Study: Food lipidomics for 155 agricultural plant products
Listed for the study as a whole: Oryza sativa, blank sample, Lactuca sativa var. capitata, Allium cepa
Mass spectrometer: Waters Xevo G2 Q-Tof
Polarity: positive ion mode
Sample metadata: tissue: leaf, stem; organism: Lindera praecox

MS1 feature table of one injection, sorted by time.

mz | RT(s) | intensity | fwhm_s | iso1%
963.7641 | 362 | 7.7e2 | 12 | -
697.4812 | 362 | 6.8e2 | 15 | -
461.3390 | 362 | 6.6e2 | 10 | -
788.5911 | 362 | 6.5e2 | 10 | -
1459.9408 | 362 | 6.0e2 | 8 | -
177.1643 | 362 | 5.5e2 | 11 | -
217.1954 | 362 | 5.3e2 | 10 | -
978.7582 | 362 | 4.0e2 | 13 | -
899.7455 | 362 | 3.8e2 | 7 | -
882.7208 | 364 | 9.1e2 | 9 | -
555.4251 | 364 | 7.7e2 | 12 | -
665.5418 | 364 | 7.2e2 | 15 | -
869.6757 | 364 | 6.9e2 | 10 | -
599.4848 | 364 | 6.2e2 | 11 | -
712.5036 | 364 | 5.6e2 | 12 | -
598.4763 | 364 | 5.3e2 | 10 | -
870.5660 | 366 | 1.6e3 | 17 | -
593.2735 | 366 | 1.3e3 | 12 | -
844.6918 | 367 | 1.8e3 | 7 | -
873.6981 | 367 | 1.5e3 | 12 | -
871.2556 | 367 | 1.3e3 | 7 | -
873.3945 | 367 | 1.1e3 | 11 | -
1030.8092 | 367 | 9.0e2 | 11 | -
573.4895 | 367 | 5.8e2 | 18 | -
139.1223 | 367 | 4.5e2 | 15 | -
229.1225 | 369 | 1.0e3 | 9 | -
1030.7700 | 369 | 8.8e2 | 19 | -
544.4845 | 370 | 1.1e3 | 7 | -
898.7465 | 370 | 5.2e2 | 7 | -
273.2613 | 370 | 4.7e2 | 14 | -
838.6829 | 370 | 4.7e2 | 19 | -
786.6147 | 370 | 3.7e2 | 16 | -
714.5063 | 372 | 1.5e3 | 51 | -
837.6495 | 372 | 1.4e3 | 6 | -
165.1261 | 372 | 1.2e3 | 10 | -
797.6617 | 372 | 1.1e3 | 9 | -
811.6912 | 372 | 6.5e2 | 22 | -
203.1774 | 372 | 5.7e2 | 12 | -
854.6615 | 372 | 4.1e2 | 12 | -
1025.8444 | 372 | 3.4e2 | 15 | -
910.7554 | 374 | 1.2e3 | 10 | -
688.4900 | 374 | 9.0e2 | 39 | -
170.1308 | 374 | 6.7e2 | 26 | -
854.6769 | 374 | 5.2e2 | 14 | -
535.4372 | 374 | 5.0e2 | 16 | -
673.4676 | 374 | 3.1e2 | 16 | -
714.6418 | 376 | 1.4e3 | 7 | -
894.5499 | 376 | 1.3e3 | 19 | -
1443.9300 | 376 | 1.0e3 | 8 | -
843.6635 | 376 | 5.4e2 | 13 | -
1463.9723 | 376 | 4.5e2 | 9 | -
690.5053 | 378 | 1.8e3 | 32 | -
657.5932 | 378 | 1.3e3 | 9 | -
692.5145 | 378 | 6.7e2 | 14 | -
536.4399 | 378 | 6.3e2 | 16 | -
716.5186 | 378 | 4.9e2 | 21 | -
758.5552 | 379 | 7.4e2 | 12 | -
712.4973 | 379 | 7.0e2 | 23 | -
1004.7907 | 379 | 5.7e2 | 14 | -
425.8013 | 379 | 4.3e2 | 20 | -
1005.8109 | 379 | 4.1e2 | 9 | -
781.5503 | 379 | 3.2e2 | 12 | -
760.5777 | 379 | 3.1e2 | 23 | -
870.6929 | 381 | 1.3e3 | 9 | -
171.1466 | 381 | 3.8e2 | 19 | -
1142.7089 | 382 | 1.9e3 | 6 | 44
651.6038 | 382 | 3.8e2 | 7 | -
884.7309 | 384 | 8.6e2 | 20 | 58
832.2432 | 384 | 8.4e2 | 5 | -
848.7228 | 384 | 5.3e2 | 11 | -
894.5628 | 384 | 4.8e2 | 10 | 78
846.7167 | 385 | 1.3e3 | 13 | -
749.6245 | 385 | 1.0e3 | 10 | -
715.5135 | 385 | 6.8e2 | 21 | -
147.9294 | 385 | 6.1e2 | 15 | -
780.5429 | 385 | 5.1e2 | 14 | -
427.3736 | 385 | 4.8e2 | 16 | -
271.2413 | 385 | 3.8e2 | 11 | -
129.1018 | 385 | 3.4e2 | 7 | -
697.4778 | 385 | 3.3e2 | 12 | -
681.6699 | 385 | 3.0e2 | 16 | -
560.5023 | 386 | 1.4e3 | 7 | -
945.7625 | 386 | 1.2e3 | 11 | -
752.7329 | 386 | 1.0e3 | 6 | -
758.5759 | 386 | 6.5e2 | 11 | -
1024.8175 | 386 | 5.0e2 | 10 | -
815.7468 | 386 | 3.5e2 | 12 | -
1026.8499 | 386 | 3.4e2 | 19 | -
177.1592 | 386 | 3.4e2 | 8 | -
203.1828 | 386 | 2.9e2 | 10 | -
945.7439 | 388 | 1.6e3 | 8 | 76
576.5240 | 388 | 1.5e3 | 4 | -
908.7467 | 388 | 1.5e3 | 13 | -
588.5305 | 388 | 8.3e2 | 8 | -
1055.8140 | 388 | 6.1e2 | 9 | -
535.4269 | 388 | 6.1e2 | 17 | 54
667.5961 | 389 | 9.2e2 | 6 | -
1446.9497 | 389 | 8.8e2 | 10 | 49
581.4375 | 389 | 5.9e2 | 9 | -
686.6303 | 389 | 5.1e2 | 7 | -
823.6804 | 389 | 3.3e2 | 15 | -
685.6108 | 391 | 1.6e3 | 5 | -
169.1333 | 391 | 9.9e2 | 11 | -
937.7912 | 391 | 6.7e2 | 10 | -
1024.8336 | 391 | 6.5e2 | 18 | -
885.5792 | 391 | 5.8e2 | 9 | -
167.0340 | 391 | 2.8e2 | 11 | -
706.6345 | 392 | 1.4e3 | 6 | 65
874.5121 | 392 | 1.2e3 | 8 | 37
748.6058 | 392 | 1.0e3 | 4 | -
825.6898 | 392 | 4.7e2 | 3 | -
822.6475 | 392 | 4.7e2 | 9 | -
673.4791 | 392 | 3.1e2 | 14 | -
765.6259 | 392 | 1.5e3 | 7 | 76
763.6043 | 392 | 1.3e3 | 10 | 37
894.6860 | 392 | 8.5e2 | 9 | 58
709.6121 | 392 | 6.0e2 | 7 | -
872.6998 | 392 | 5.8e2 | 3 | -
338.3400 | 392 | 4.3e2 | 17 | -
719.6918 | 392 | 3.5e2 | 7 | -
999.7991 | 392 | 3.4e2 | 13 | -
301.2144 | 392 | 3.2e2 | 23 | -
465.4657 | 393 | 1.7e3 | 18 | -
170.1278 | 393 | 8.1e2 | 28 | -
907.5216 | 393 | 5.6e2 | 9 | -
772.2733 | 393 | 5.2e2 | 4 | -
219.1715 | 393 | 4.8e2 | 6 | -
710.6145 | 394 | 1.3e3 | 3 | -
784.6610 | 394 | 1.2e3 | 7 | -
896.7167 | 394 | 1.1e3 | 6 | -
149.0204 | 394 | 7.4e2 | 17 | -
607.5744 | 395 | 1.5e3 | 6 | -
1095.0125 | 395 | 7.4e2 | 4 | -
659.6074 | 395 | 5.3e2 | 6 | -
1068.8444 | 395 | 5.0e2 | 7 | -
151.1212 | 395 | 4.1e2 | 14 | -
569.4871 | 396 | 1.1e3 | 7 | 44
634.5745 | 396 | 8.9e2 | 6 | -
578.5558 | 396 | 7.9e2 | 7 | -
149.9313 | 396 | 7.7e2 | 23 | -
575.4931 | 396 | 5.4e2 | 5 | -
427.3737 | 396 | 5.2e2 | 6 | -
128.1049 | 396 | 3.8e2 | 17 | -
621.5633 | 396 | 3.3e2 | 6 | -
188.9593 | 397 | 6.9e2 | 8 | -
810.6389 | 397 | 5.2e2 | 5 | -
983.8099 | 397 | 4.7e2 | 6 | -
763.5967 | 397 | 4.4e2 | 5 | -
899.7331 | 397 | 3.5e2 | 6 | -
1032.8077 | 398 | 1.4e3 | 7 | 101
273.2607 | 398 | 1.2e3 | 8 | -
681.6730 | 398 | 1.0e3 | 6 | -
466.4696 | 398 | 8.8e2 | 9 | -
171.1506 | 398 | 4.2e2 | 17 | -
750.6225 | 398 | 3.8e2 | 8 | -
760.5906 | 398 | 3.3e2 | 6 | -
114.0928 | 398 | 3.0e2 | 7 | -
759.5604 | 398 | 3.0e2 | 8 | -
290.2868 | 399 | 4.5e2 | 6 | -
1025.8231 | 399 | 3.9e2 | 8 | -
1053.9007 | 399 | 3.3e2 | 6 | -
397.3811 | 400 | 8.7e2 | 8 | -
809.6721 | 400 | 4.8e2 | 5 | -
689.4983 | 400 | 4.2e2 | 3 | -
129.1015 | 400 | 3.7e2 | 7 | -
811.6433 | 400 | 3.2e2 | 5 | -
921.7525 | 400 | 8.2e2 | 8 | -
865.6879 | 400 | 6.6e2 | 6 | 88
758.5618 | 400 | 5.3e2 | 4 | -
300.2849 | 400 | 4.3e2 | 3 | -
199.1727 | 400 | 3.1e2 | 5 | -
699.6336 | 400 | 7.2e2 | 2 | -
167.0361 | 400 | 6.6e2 | 4 | -
888.7677 | 400 | 3.3e2 | 5 | -
572.5343 | 401 | 1.3e3 | 5 | -
938.7907 | 401 | 6.7e2 | 12 | 43
660.5897 | 401 | 5.6e2 | 4 | -
1439.9784 | 401 | 4.2e2 | 5 | -
1000.8145 | 401 | 3.1e2 | 3 | -
643.5627 | 401 | 1.3e3 | 4 | -
756.5492 | 401 | 8.4e2 | 11 | -
910.7595 | 401 | 5.4e2 | 6 | -
190.9621 | 401 | 4.8e2 | 4 | -
1053.8528 | 401 | 4.3e2 | 11 | -
760.5626 | 401 | 3.0e2 | 5 | -
894.5672 | 401 | 2.9e2 | 2 | -
691.6777 | 402 | 7.3e2 | 2 | -
149.9334 | 402 | 7.2e2 | 6 | -
910.7458 | 402 | 5.9e2 | 7 | -
155.1181 | 402 | 3.7e2 | 2 | -
171.1541 | 402 | 3.6e2 | 5 | -
846.6872 | 402 | 3.6e2 | 3 | -
783.6325 | 402 | 3.5e2 | 2 | -
1053.8801 | 402 | 3.3e2 | 2 | -
929.6042 | 402 | 8.3e2 | 4 | -
725.6308 | 402 | 6.6e2 | 3 | -
716.6518 | 402 | 6.3e2 | 2 | -
1438.9647 | 402 | 5.5e2 | 2 | -
870.7021 | 402 | 4.7e2 | 7 | -
427.3834 | 402 | 3.9e2 | 11 | -
279.1550 | 402 | 3.0e2 | 3 | -
169.1358 | 402 | 8.8e2 | 4 | -
717.6652 | 402 | 4.8e2 | 3 | -
780.5542 | 402 | 4.2e2 | 5 | 69
982.7822 | 402 | 3.7e2 | 5 | -
810.6299 | 402 | 3.6e2 | 2 | -
759.5772 | 402 | 3.0e2 | 4 | -
188.9583 | 402 | 7.4e2 | 5 | -
573.5417 | 402 | 5.3e2 | 3 | -
922.7483 | 402 | 5.1e2 | 3 | -
1063.7731 | 402 | 3.7e2 | 4 | -
629.5580 | 402 | 3.0e2 | 3 | -
885.5460 | 402 | 3.0e2 | 2 | -
1054.8686 | 402 | 3.0e2 | 2 | -
588.5378 | 403 | 1.0e3 | 2 | -
699.6233 | 403 | 9.5e2 | 2 | -
1467.9907 | 403 | 6.4e2 | 5 | -
692.5017 | 403 | 5.4e2 | 1 | -
930.6070 | 403 | 5.2e2 | 7 | -
128.1089 | 403 | 4.9e2 | 8 | -
698.6149 | 403 | 4.9e2 | 3 | -
887.7469 | 403 | 4.8e2 | 5 | 89
782.6284 | 403 | 3.4e2 | 2 | -
893.5401 | 403 | 9.1e2 | 13 | -
714.5069 | 403 | 8.9e2 | 23 | 37
758.5637 | 403 | 8.4e2 | 4 | -
1052.8606 | 403 | 6.1e2 | 14 | -
691.6913 | 403 | 5.5e2 | 4 | 65
565.5682 | 403 | 5.0e2 | 2 | -
726.6222 | 403 | 4.9e2 | 3 | -
543.4852 | 403 | 4.3e2 | 4 | -
768.7676 | 403 | 4.1e2 | 3 | -
766.6496 | 403 | 3.5e2 | 3 | 62
219.1771 | 403 | 2.9e2 | 2 | -
810.6759 | 403 | 8.7e2 | 6 | 59
758.5516 | 403 | 6.6e2 | 3 | -
874.5676 | 403 | 5.0e2 | 3 | -
714.4881 | 403 | 4.0e2 | 4 | -
851.7069 | 403 | 3.9e2 | 5 | -
782.5744 | 403 | 3.5e2 | 1 | -
610.5847 | 403 | 3.1e2 | 2 | -
892.6960 | 403 | 3.0e2 | 5 | -
1447.9588 | 403 | 1.3e3 | 5 | 52
762.6870 | 403 | 5.3e2 | 2 | -
1064.7679 | 403 | 4.3e2 | 2 | -
922.7343 | 403 | 4.0e2 | 2 | -
1024.8246 | 403 | 3.8e2 | 2 | -
948.7670 | 403 | 3.5e2 | 2 | -
554.4246 | 404 | 6.4e2 | 2 | -
757.5558 | 404 | 6.3e2 | 1 | -
673.4794 | 404 | 5.5e2 | 2 | -
974.6359 | 404 | 4.8e2 | 6 | -
760.5722 | 404 | 4.1e2 | 1 | -
563.5729 | 404 | 4.0e2 | 2 | -
1470.9317 | 404 | 3.3e2 | 3 | -
1061.8197 | 404 | 3.1e2 | 5 | -
748.6257 | 404 | 2.9e2 | 2 | -
609.5799 | 404 | 8.1e2 | 3 | -
691.5106 | 404 | 7.3e2 | 4 | -
1052.8462 | 404 | 6.4e2 | 1 | -
703.6179 | 404 | 5.8e2 | 4 | -
623.5872 | 404 | 4.7e2 | 2 | -
850.6989 | 404 | 4.4e2 | 2 | -
883.7355 | 404 | 4.1e2 | 2 | -
761.5775 | 404 | 3.6e2 | 2 | -
836.6725 | 404 | 3.5e2 | 2 | -
748.6792 | 404 | 3.4e2 | 2 | -
1448.9491 | 404 | 8.7e2 | 3 | 64
700.6363 | 404 | 8.6e2 | 5 | -
824.6566 | 404 | 7.4e2 | 3 | -
575.5147 | 404 | 4.0e2 | 6 | -
548.5141 | 404 | 3.9e2 | 3 | -
151.1252 | 404 | 3.6e2 | 4 | -
780.5400 | 404 | 2.9e2 | 8 | -
894.5365 | 405 | 7.5e2 | 2 | -
824.6386 | 405 | 7.4e2 | 4 | 46
851.6747 | 405 | 5.6e2 | 5 | -
700.6479 | 405 | 5.0e2 | 4 | -
1469.9397 | 405 | 4.0e2 | 2 | -
973.6400 | 405 | 4.0e2 | 5 | -
908.5346 | 405 | 4.0e2 | 5 | -
873.5702 | 405 | 1.7e3 | 13 | -
685.6212 | 405 | 1.4e3 | 1 | -
170.1316 | 405 | 8.1e2 | 21 | -
947.7618 | 405 | 5.9e2 | 3 | -
894.5528 | 405 | 5.7e2 | 2 | -
686.6087 | 405 | 4.4e2 | 4 | -
782.7123 | 405 | 3.0e2 | 4 | -
553.4373 | 405 | 9.2e2 | 8 | -
936.7567 | 405 | 4.5e2 | 6 | -
155.1123 | 405 | 3.4e2 | 3 | -
576.5006 | 405 | 5.0e2 | 4 | -
778.5405 | 405 | 4.3e2 | 3 | -
558.5267 | 405 | 4.1e2 | 6 | -
670.6424 | 406 | 9.2e2 | 7 | 62
882.7084 | 406 | 4.5e2 | 3 | -
635.5900 | 406 | 2.9e2 | 4 | -
708.6467 | 406 | 1.2e3 | 6 | -
920.9970 | 407 | 6.0e2 | 4 | -
710.4602 | 407 | 3.8e2 | 4 | -
137.1080 | 407 | 3.4e2 | 3 | -
536.4348 | 408 | 3.2e2 | 6 | -
749.6225 | 409 | 1.7e3 | 6 | 58
862.6851 | 409 | 6.6e2 | 4 | -
692.5117 | 409 | 5.3e2 | 4 | -
709.6492 | 409 | 5.2e2 | 6 | -
190.9627 | 409 | 4.9e2 | 5 | -
598.5361 | 409 | 4.4e2 | 6 | -
873.5969 | 410 | 7.5e2 | 6 | -
1008.7939 | 410 | 7.3e2 | 6 | -
757.5549 | 410 | 4.1e2 | 13 | -
857.5167 | 410 | 3.5e2 | 5 | -
437.4732 | 411 | 1.5e3 | 4 | -
893.5190 | 411 | 1.2e3 | 10 | -
1009.8136 | 411 | 6.4e2 | 7 | 75
183.1492 | 411 | 4.2e2 | 7 | -
392.2876 | 411 | 4.1e2 | 7 | -
855.5211 | 411 | 3.9e2 | 8 | -
857.5013 | 411 | 3.1e2 | 6 | -
935.7636 | 412 | 9.5e2 | 5 | -
805.5258 | 412 | 5.2e2 | 5 | -
738.7334 | 412 | 1.2e3 | 5 | 46
1465.9878 | 412 | 1.1e3 | 5 | -
937.7661 | 412 | 7.6e2 | 5 | -
703.6946 | 412 | 7.4e2 | 4 | 73
758.5800 | 412 | 3.7e2 | 12 | -
808.5498 | 412 | 3.5e2 | 4 | -
338.3429 | 412 | 3.1e2 | 21 | -
139.1224 | 412 | 6.0e2 | 4 | -
740.7203 | 412 | 5.6e2 | 4 | -
907.2754 | 412 | 4.3e2 | 3 | -
909.7439 | 412 | 3.7e2 | 6 | 72
715.5032 | 412 | 3.4e2 | 7 | -
779.7532 | 413 | 1.3e3 | 4 | -
617.5480 | 413 | 7.6e2 | 4 | -
908.2602 | 413 | 5.7e2 | 4 | -
767.6415 | 413 | 5.7e2 | 6 | -
1040.7659 | 413 | 4.9e2 | 5 | -
716.5202 | 413 | 4.2e2 | 12 | -
850.6902 | 413 | 3.6e2 | 10 | -
465.4616 | 414 | 1.8e3 | 8 | -
1034.8121 | 414 | 1.7e3 | 7 | 93
190.9591 | 414 | 6.2e2 | 16 | -
813.7263 | 414 | 4.7e2 | 5 | -
595.5025 | 414 | 3.4e2 | 8 | -
829.6995 | 415 | 1.7e3 | 6 | -
701.6541 | 415 | 1.2e3 | 6 | -
700.6581 | 415 | 1.1e3 | 9 | -
207.1606 | 415 | 4.8e2 | 11 | -
1440.9983 | 415 | 3.5e2 | 6 | -
171.1528 | 415 | 3.1e2 | 16 | -
607.4998 | 417 | 1.6e3 | 6 | -
1193.0248 | 417 | 1.2e3 | 5 | -
391.2847 | 417 | 9.6e2 | 5 | -
1060.8292 | 417 | 8.4e2 | 6 | -
691.5086 | 417 | 7.1e2 | 15 | -
1192.0281 | 417 | 7.1e2 | 7 | -
203.1792 | 417 | 4.5e2 | 7 | -
608.5110 | 418 | 8.4e2 | 5 | -
688.4912 | 418 | 8.3e2 | 18 | -
334.2696 | 418 | 5.3e2 | 4 | -
1079.8884 | 418 | 3.3e2 | 6 | -
886.7461 | 418 | 3.1e2 | 11 | -
631.5812 | 419 | 1.3e3 | 5 | -
623.4769 | 419 | 1.2e3 | 6 | -
147.0464 | 419 | 9.0e2 | 4 | -
617.5698 | 419 | 6.8e2 | 6 | -
658.5807 | 419 | 5.3e2 | 6 | -
404.7806 | 419 | 5.0e2 | 5 | -
1012.8269 | 419 | 3.4e2 | 8 | -
963.7859 | 419 | 3.3e2 | 7 | -
912.7442 | 419 | 3.1e2 | 7 | -
724.6269 | 419 | 2.9e2 | 8 | -
673.4851 | 419 | 2.8e2 | 6 | -
1451.9881 | 419 | 9.2e2 | 5 | -
672.5861 | 419 | 8.6e2 | 5 | -
1449.9564 | 419 | 7.5e2 | 7 | -
943.7289 | 419 | 6.7e2 | 5 | -
846.2873 | 419 | 6.0e2 | 4 | -
1451.0008 | 419 | 5.4e2 | 5 | -
1061.8475 | 419 | 4.5e2 | 8 | -
893.5518 | 419 | 4.4e2 | 5 | -
1052.8849 | 419 | 3.9e2 | 11 | -
125.1101 | 419 | 3.2e2 | 9 | -
697.4732 | 419 | 3.2e2 | 7 | -
862.6963 | 420 | 1.1e3 | 4 | -
409.3808 | 420 | 7.5e2 | 5 | -
1450.9398 | 420 | 5.9e2 | 7 | -
692.5090 | 420 | 4.8e2 | 5 | -
624.5816 | 420 | 4.6e2 | 6 | -
1470.0237 | 420 | 4.5e2 | 9 | -
1471.9614 | 420 | 3.4e2 | 9 | -
726.6575 | 420 | 3.0e2 | 3 | -
708.6262 | 421 | 8.2e2 | 5 | 50
183.1490 | 421 | 5.8e2 | 4 | -
646.5955 | 421 | 4.9e2 | 5 | -
949.7810 | 421 | 4.0e2 | 5 | -
848.3016 | 421 | 3.2e2 | 5 | -
849.2937 | 421 | 3.0e2 | 4 | -
724.6813 | 422 | 6.6e2 | 3 | -
